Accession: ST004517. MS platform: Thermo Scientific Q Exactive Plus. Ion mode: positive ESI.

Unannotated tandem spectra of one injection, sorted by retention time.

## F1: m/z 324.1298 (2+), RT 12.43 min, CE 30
Very strong, >70%	180.1018
Strong, 30-70%	363.1003
Medium, 10-30%	124.0757 303.1705 319.1109 345.0896
Weak, <10%	120.0807 125.0842 138.0914 166.0862 181.1053 198.0215 291.0794 303.0796 304.1730 317.0939 327.0796 346.0916 362.1040 364.1040 375.0996 386.1163

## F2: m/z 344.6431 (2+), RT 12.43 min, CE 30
Very strong, >70%	180.1018
Strong, 30-70%	303.1704 363.1001
Medium, 10-30%	124.0756 319.1108 386.1158
Weak, <10%	120.0806 138.0911 166.0861 181.1055 261.5885 291.0794 303.0792 304.1732 317.0930 320.1143 324.1301 324.6328 325.1304 362.1053 364.1031 375.0993

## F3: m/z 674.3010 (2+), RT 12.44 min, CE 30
Very strong, >70%	302.0787
Strong, 30-70%	133.0859 149.0234 193.0495 206.0575
Medium, 10-30%	101.0597 103.0389 110.0362 117.0910 177.1121 184.0444 206.5592 237.0757 280.0657 302.5804 385.0920 398.0993 577.1335
Weak, <10%	131.0702 221.1387 281.1020 429.1189

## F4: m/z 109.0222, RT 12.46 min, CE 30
Very strong, >70%	69.8455 97.4257
Strong, 30-70%	50.0036 57.0220 60.0082 72.6423 95.5561

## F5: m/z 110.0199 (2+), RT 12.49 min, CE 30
Very strong, >70%	68.7314 68.7349 97.4245
Strong, 30-70%	53.0555 178.5054 178.9684

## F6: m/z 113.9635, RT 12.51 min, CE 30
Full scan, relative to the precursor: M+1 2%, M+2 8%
Very strong, >70%	52.4807 58.2718 59.9191 73.9433 104.3709

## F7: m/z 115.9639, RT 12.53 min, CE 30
Very strong, >70%	68.5552
Strong, 30-70%	97.4269
Medium, 10-30%	50.9036 62.7742 90.5385

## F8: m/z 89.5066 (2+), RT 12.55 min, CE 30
Very strong, >70%	87.0041 113.9636
Strong, 30-70%	131.9741
Medium, 10-30%	72.9375 96.0092 98.5120 108.9582 154.9902
Weak, <10%	55.9350 75.4964 77.9990 84.5014 86.5055 87.5057 88.0042 89.5067 97.0095 110.0200 114.9660 115.9638 116.9718 133.9744

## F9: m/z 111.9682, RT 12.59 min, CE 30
Very strong, >70%	67.9545
Strong, 30-70%	97.4223
Medium, 10-30%	65.9017 74.8298 78.4553 83.4284 87.3640 103.5521

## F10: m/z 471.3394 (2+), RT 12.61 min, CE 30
Very strong, >70%	117.0910
Medium, 10-30%	67.9016 87.0442 89.0598 133.0858 165.0906 175.1329 634.4356 692.4772 750.5173
Weak, <10%	97.4234 99.0806 101.0598 109.1015 115.0757 177.1122 233.1751 327.2024 385.2437 576.3959 693.4826 751.5226

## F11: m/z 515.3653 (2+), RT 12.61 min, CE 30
Very strong, >70%	117.0910
Strong, 30-70%	89.0598 133.0859 175.1330
Medium, 10-30%	87.0441 101.0597 177.1122 664.4496 722.4898 780.5358 838.5747
Weak, <10%	73.0290 99.0806 110.0363 115.0753 118.0945 193.0500 206.0577 233.1744 415.2549 723.4938 781.5327

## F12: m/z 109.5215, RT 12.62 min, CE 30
Very strong, >70%	67.9372
Strong, 30-70%	97.4268
Medium, 10-30%	52.5785 57.8443 60.0709 69.0962 70.6281

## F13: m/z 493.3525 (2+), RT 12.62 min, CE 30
Very strong, >70%	117.0910
Strong, 30-70%	89.0598 175.1329 429.2098
Medium, 10-30%	87.0442 133.0860 165.0912 177.1119 233.1739 371.2274 411.1982 447.2206 620.4218 678.4640 736.5050 737.5030 794.5449
Weak, <10%	101.0599 115.0756 409.1819 679.4660 795.5439

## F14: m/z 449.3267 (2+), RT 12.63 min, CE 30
Very strong, >70%	117.0910
Strong, 30-70%	89.0598
Medium, 10-30%	68.2478 87.0441 133.0859 175.1332 233.1743 283.1750 648.4501 706.4924
Weak, <10%	97.4262 101.0598 115.0751 118.0942 393.1735 399.2595 532.3680 573.3852 590.4131 591.4027 649.4633 707.5001

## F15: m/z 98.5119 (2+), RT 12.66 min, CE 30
Very strong, >70%	57.9355 72.9376
Strong, 30-70%	56.9429 81.0702 87.0041 90.9477 113.9638 131.9744
Medium, 10-30%	55.0549 79.0548 88.0045 96.0094 97.0097 98.5120 115.9644 116.9722
Weak, <10%	55.5703 55.9352 62.1537 71.9299 108.9581 133.9543

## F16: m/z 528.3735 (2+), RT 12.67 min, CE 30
Very strong, >70%	87.0442 117.0910
Strong, 30-70%	175.1328 511.3481 528.3743
Medium, 10-30%	233.1749 291.2166
Weak, <10%	89.0597 97.4259 99.0804 101.0598 101.0960 115.0754 133.0860 176.1367 193.0495 203.1280 206.0570 349.2579 429.2082 483.3552 512.3491

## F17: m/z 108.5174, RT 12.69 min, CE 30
Very strong, >70%	68.6702
Strong, 30-70%	97.4263
Medium, 10-30%	52.1960 59.7121 59.8289 60.0841

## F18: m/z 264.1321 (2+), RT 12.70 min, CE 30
Very strong, >70%	234.6136 243.6190
Strong, 30-70%	113.9637 235.1152 255.1268
Medium, 10-30%	81.0702 83.0858 93.0699 95.0855 107.0855 109.1012 131.9742 161.1328 179.5585 193.5745 214.1007 223.1057 225.6082 232.1113 244.1208 246.1217 255.6284

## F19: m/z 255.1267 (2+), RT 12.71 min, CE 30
Very strong, >70%	135.0804
Strong, 30-70%	107.0855 234.6137
Medium, 10-30%	113.9637 131.9742 207.0105 223.1055 225.0210 232.1111 243.6189 249.0209
Weak, <10%	72.9376 81.0701 95.0855 109.1011 119.0856 144.9582 200.9845 209.0263 214.1008 235.1150 255.1263

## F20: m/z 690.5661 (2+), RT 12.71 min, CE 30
Very strong, >70%	282.2794
Strong, 30-70%	110.0363 133.0859 193.0497 206.0576 300.2901
Medium, 10-30%	101.0597 117.0911 149.0235 163.0390 177.1123 184.0443 237.0759 302.0786 385.0916 398.1001 398.6016
Weak, <10%	103.0390 206.5590 221.1388 281.1019 283.2829

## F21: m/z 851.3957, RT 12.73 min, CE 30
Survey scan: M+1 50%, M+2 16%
Very strong, >70%	437.1934
Medium, 10-30%	438.1968
Weak, <10%	89.0598

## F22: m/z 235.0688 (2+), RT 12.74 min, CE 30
Very strong, >70%	107.0855 135.0804
Medium, 10-30%	144.9583 207.0105 225.0210 249.0207
Weak, <10%	90.9478 91.0542 105.0699 108.0889 109.0649 119.0856 132.9583 133.0648 136.0838 162.9689 188.9845 191.0153 209.0264 248.0374 251.0367 267.0318

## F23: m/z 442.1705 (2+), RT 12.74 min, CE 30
Very strong, >70%	119.0856 135.0804
Strong, 30-70%	241.0616
Medium, 10-30%	107.0855 225.0210 308.0983 469.1309
Weak, <10%	69.0340 120.0890 136.0838 144.9583 174.0250 200.9845 207.0105 218.9956 241.5631 249.0207 281.1382 308.6001 335.0578 347.0427 353.0683

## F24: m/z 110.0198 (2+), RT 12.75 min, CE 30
Very strong, >70%	68.8522
Strong, 30-70%	51.1897 56.6224 58.2283 64.6063 66.9340 97.4229 137.2853 153.7229 214.6179 215.1197

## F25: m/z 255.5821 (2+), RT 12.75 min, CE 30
Very strong, >70%	135.0804
Strong, 30-70%	107.0855
Medium, 10-30%	207.0105 225.0211 249.0208
Weak, <10%	91.0542 95.0855 105.0700 108.0888 119.0855 133.0647 136.0838 144.9583 162.9688 188.9844 200.9844 209.0264 248.0376 251.0376 261.0204 263.0368 267.0314

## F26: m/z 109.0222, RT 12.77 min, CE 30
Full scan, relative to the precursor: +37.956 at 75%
Very strong, >70%	58.7585 62.8849 66.4395 77.0340 94.7420

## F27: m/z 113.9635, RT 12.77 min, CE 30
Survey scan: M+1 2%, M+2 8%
Very strong, >70%	68.0501
Strong, 30-70%	97.4262
Medium, 10-30%	54.4745 61.1971 87.5546

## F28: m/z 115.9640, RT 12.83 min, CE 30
Very strong, >70%	70.0769
Strong, 30-70%	58.5794 62.0604 78.2330 106.4173

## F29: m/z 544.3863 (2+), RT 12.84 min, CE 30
Very strong, >70%	101.0598 117.0911
Strong, 30-70%	89.0599
Medium, 10-30%	87.0442 102.0630 115.0755 133.0860 175.1331 722.4894 780.5347 838.5734
Weak, <10%	97.4234 99.0805 110.0363 177.1123 193.0497 233.1748 527.3701 664.4494 781.5425 839.5770 896.6072

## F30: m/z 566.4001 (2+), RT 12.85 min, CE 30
Very strong, >70%	117.0910
Strong, 30-70%	89.0598 175.1330
Medium, 10-30%	87.0443 101.0599 110.0363 133.0860 193.0489 206.0582 766.5187 824.5576 882.5999 940.6379
Weak, <10%	99.0805 115.0756 149.0238 177.1123 233.1739 650.4308 708.4748 825.5590 883.6035

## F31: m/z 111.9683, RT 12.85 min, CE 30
Very strong, >70%	97.4255
Medium, 10-30%	93.7542

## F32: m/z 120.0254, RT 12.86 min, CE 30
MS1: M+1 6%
Very strong, >70%	68.0197
Strong, 30-70%	97.4219 97.4283
Medium, 10-30%	54.3569 56.7592 70.2623 83.2009 85.2846 86.8491 88.0747

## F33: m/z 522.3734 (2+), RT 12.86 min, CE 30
Very strong, >70%	117.0910
Strong, 30-70%	89.0598 175.1330
Medium, 10-30%	87.0442 101.0599 133.0860 233.1753 678.4634 736.5037 794.5479 852.5887
Weak, <10%	99.0804 115.0754 118.0944 177.1126 193.0500 206.0575 371.2272 620.4222 679.4680 737.5072 795.5516

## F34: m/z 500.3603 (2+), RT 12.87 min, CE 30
Very strong, >70%	117.0911
Strong, 30-70%	89.0599 175.1330
Medium, 10-30%	87.0442 101.0597 133.0858 233.1753 692.4772 750.5217 808.5572
Weak, <10%	115.0755 118.0944 177.1124 193.0500 327.2027 385.2429 429.1196 576.3968 634.4375 693.4808 751.5250 809.5577

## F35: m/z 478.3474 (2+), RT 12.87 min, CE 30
Very strong, >70%	117.0911
Strong, 30-70%	175.1331
Medium, 10-30%	87.0443 89.0599 133.0863 233.1748 648.4521 706.4942 764.5410
Weak, <10%	81.0702 99.0805 101.0599 115.0756 118.0946 165.0914 177.1125 283.1752 291.2177 341.2165 590.4109 707.4972 765.5375

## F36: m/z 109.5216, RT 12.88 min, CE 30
Very strong, >70%	70.0538
Strong, 30-70%	52.2090 85.9840 91.0376 99.3700

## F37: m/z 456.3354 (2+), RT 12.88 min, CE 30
Very strong, >70%	101.0597 117.0910
Medium, 10-30%	87.0442 89.0598 102.0630 103.0639 133.0859 175.1329 233.1748 662.4691 720.5120
Weak, <10%	99.0805 115.0755 116.0707 118.0945 151.0757 165.0915 239.1487 398.3267 604.4261 663.4686 721.5121

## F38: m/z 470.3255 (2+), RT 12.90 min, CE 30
Very strong, >70%	85.0286 470.3266
Medium, 10-30%	101.0597
Weak, <10%	67.0548 68.0668 79.0546 81.0701 89.0599 91.0542 93.0698 95.0856 105.0699 107.0855 117.0699 117.0909 119.0854 121.1011 129.0699 131.0855 144.1018 145.1010 175.1326

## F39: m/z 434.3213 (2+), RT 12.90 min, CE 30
Very strong, >70%	117.0910
Strong, 30-70%	119.0857 175.1333
Medium, 10-30%	89.0597 115.0753 120.0889 233.1744 618.4443 676.4844
Weak, <10%	69.0704 87.0441 93.0698 98.9842 99.0806 118.0945 133.0857 135.0805 136.0837 165.0916 195.1224 417.2183 560.4013

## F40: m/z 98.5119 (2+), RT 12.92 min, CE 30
Very strong, >70%	57.9354 72.9376
Strong, 30-70%	56.9429 81.0702 87.0042 90.9476 113.9636 131.9744
Medium, 10-30%	55.9352 79.0548 96.0096 97.0094 116.9719
Weak, <10%	55.0548 61.8452 61.9715 81.6284 88.0041 113.7710 115.9639 144.6392 170.8691

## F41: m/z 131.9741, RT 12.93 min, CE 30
Very strong, >70%	88.0043 97.0095
Strong, 30-70%	98.0072
Medium, 10-30%	74.9427 89.0020 92.8723 111.0201

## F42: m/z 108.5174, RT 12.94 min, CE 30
Very strong, >70%	70.0270
Strong, 30-70%	63.8883 64.9714 90.0581 94.1031

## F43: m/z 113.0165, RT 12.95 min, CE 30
Very strong, >70%	54.3781 65.8360 69.9341 70.6172 97.4272

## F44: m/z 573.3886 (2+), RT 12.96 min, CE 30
Very strong, >70%	101.0597
Medium, 10-30%	89.0598 117.0910 133.0858
Weak, <10%	87.0442 97.4230 102.0633 110.0364 115.0753 131.0703 149.0233 159.1018 175.1329 177.1121 193.0496 206.0573 281.1022 573.3914 738.4796 796.5274 854.5668 912.6019

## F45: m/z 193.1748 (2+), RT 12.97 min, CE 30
Very strong, >70%	84.0810 170.1723
Medium, 10-30%	57.0705 71.0861 170.6739
Weak, <10%	68.1407 68.1448 85.0843 85.1014 86.0968 92.0782 97.4272 135.0445 138.0426 149.0238 154.1230 169.9483 179.1777 190.6850 213.1965 241.2271 269.2587

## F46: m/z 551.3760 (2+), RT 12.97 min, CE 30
Very strong, >70%	101.0598
Medium, 10-30%	89.0599 117.0911 133.0860
Weak, <10%	87.0443 102.0634 103.0391 110.0360 115.0753 149.0234 149.0596 159.1016 175.1327 177.1123 193.0497 206.0576 237.0766 636.4168 694.4570 752.4997 810.5435 868.5823

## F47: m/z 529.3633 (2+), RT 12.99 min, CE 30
Very strong, >70%	101.0597
Medium, 10-30%	89.0598 117.0909 133.0859
Weak, <10%	87.0441 97.4235 99.0804 102.0629 110.0364 115.0754 175.1328 177.1126 193.0503 206.0576 237.0756 529.3637 650.4290 708.4793 709.4763 766.5190 767.5203 824.5566

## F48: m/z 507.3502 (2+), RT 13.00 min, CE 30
Very strong, >70%	101.0598
Medium, 10-30%	89.0598 117.0911
Weak, <10%	81.0701 87.0441 102.0633 115.0755 133.0860 165.0915 175.1331 177.1129 233.1748 412.2025 415.2546 430.2133 448.2213 489.3555 606.4086 664.4478 722.4914 723.4924 780.5286

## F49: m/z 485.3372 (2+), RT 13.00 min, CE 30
Very strong, >70%	101.0598
Medium, 10-30%	89.0599 117.0910
Weak, <10%	87.0442 102.0630 115.0756 133.0862 159.1014 175.1327 177.1123 193.0493 233.1748 313.2742 371.2282 445.2224 562.3793 620.4227 661.4362 678.4655 679.4691 736.5078 737.5072

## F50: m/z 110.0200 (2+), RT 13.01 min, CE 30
Very strong, >70%	68.1199
Strong, 30-70%	68.1158 97.4220 97.4284
Medium, 10-30%	124.4727 184.5603

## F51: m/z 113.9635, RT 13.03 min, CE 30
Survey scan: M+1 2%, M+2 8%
Very strong, >70%	51.4869 54.9355 63.7112 67.2818 80.2592 95.3796 102.6084 110.0738

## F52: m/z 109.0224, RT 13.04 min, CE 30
Very strong, >70%	68.1143
Medium, 10-30%	56.4421 64.2345 93.8025 96.7686 97.4217

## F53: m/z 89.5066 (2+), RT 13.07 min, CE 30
Very strong, >70%	87.0041 113.9636
Strong, 30-70%	131.9742
Medium, 10-30%	72.9376 96.0092 98.5120 108.9583 154.9902
Weak, <10%	55.9350 74.9980 75.4964 77.9990 84.5016 86.5056 87.5055 88.0042 89.5066 97.0095 110.0199 115.9639 116.9717 133.9745

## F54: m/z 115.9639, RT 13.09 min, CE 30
Very strong, >70%	67.7972 67.8013
Strong, 30-70%	97.4272
Medium, 10-30%	51.5328 110.1450

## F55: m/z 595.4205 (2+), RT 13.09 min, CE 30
Very strong, >70%	117.0910
Strong, 30-70%	87.0442 89.0598 133.0860 175.1328
Medium, 10-30%	101.0597 110.0362 115.0754 177.1122 193.0495 233.1752 237.0761 824.5555 882.5983 940.6454
Weak, <10%	99.0805 131.0700 149.0234 180.1010 206.0580 766.5129 998.6865

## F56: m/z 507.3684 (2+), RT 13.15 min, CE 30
Very strong, >70%	117.0910
Strong, 30-70%	175.1330
Medium, 10-30%	87.0443 89.0598 115.0753 133.0860 233.1749 706.4942 764.5375
Weak, <10%	97.4247 99.0803 101.0598 101.0963 104.1072 177.1119 283.1749 341.2167 430.2118 648.4515 765.5377 822.5813 823.5797

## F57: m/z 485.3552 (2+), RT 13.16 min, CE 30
Very strong, >70%	117.0910
Strong, 30-70%	175.1329
Medium, 10-30%	87.0441 89.0598 133.0858 233.1751 445.2029 662.4698 720.5127 778.5519
Weak, <10%	99.0804 101.0598 115.0752 118.0942 239.1487 313.2740 409.2043 427.2125 604.4285 663.4693 721.5091 779.5518

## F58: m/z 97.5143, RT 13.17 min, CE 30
Very strong, >70%	72.9377
Strong, 30-70%	55.9351 56.9428 87.0041 90.9478
Weak, <10%	57.9354 59.0439 69.0455 79.0547

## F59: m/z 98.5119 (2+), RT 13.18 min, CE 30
Very strong, >70%	57.9354 72.9376
Strong, 30-70%	56.9429 68.2503 79.0546 81.0702 87.0040 90.9478 113.9636
Medium, 10-30%	55.9351 96.0095 97.0093 98.5122 108.9583 116.9722 131.9743
Weak, <10%	53.0393 70.0657 107.6815 148.1832 148.8795 154.9906

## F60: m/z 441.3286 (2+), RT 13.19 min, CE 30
Very strong, >70%	117.0911
Strong, 30-70%	175.1330
Medium, 10-30%	68.1183 87.0443 89.0599 115.0755 133.0860 151.0756 165.0909 191.1068 205.1227 233.1740 690.4984
Weak, <10%	81.0703 95.0856 97.4267 109.1012 151.0969 235.1699 291.2170 574.4180 632.4586

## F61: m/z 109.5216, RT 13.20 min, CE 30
Very strong, >70%	70.0569 78.6182 96.8246
Strong, 30-70%	50.6222 51.3206 66.9942 92.3879 105.8999

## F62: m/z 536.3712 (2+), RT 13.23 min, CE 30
Very strong, >70%	101.0597
Medium, 10-30%	89.0598 117.0910
Weak, <10%	87.0441 102.0629 110.0362 115.0754 133.0860 175.1330 177.1124 193.0496 233.1747 299.0630 473.2744 491.2851 536.3693 664.4513 722.4907 723.4940 780.5312 781.5355 838.5734

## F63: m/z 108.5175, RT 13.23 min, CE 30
Very strong, >70%	97.4263
Medium, 10-30%	52.9095 56.7163 73.2414 75.3754 77.3858 80.5017 96.5592
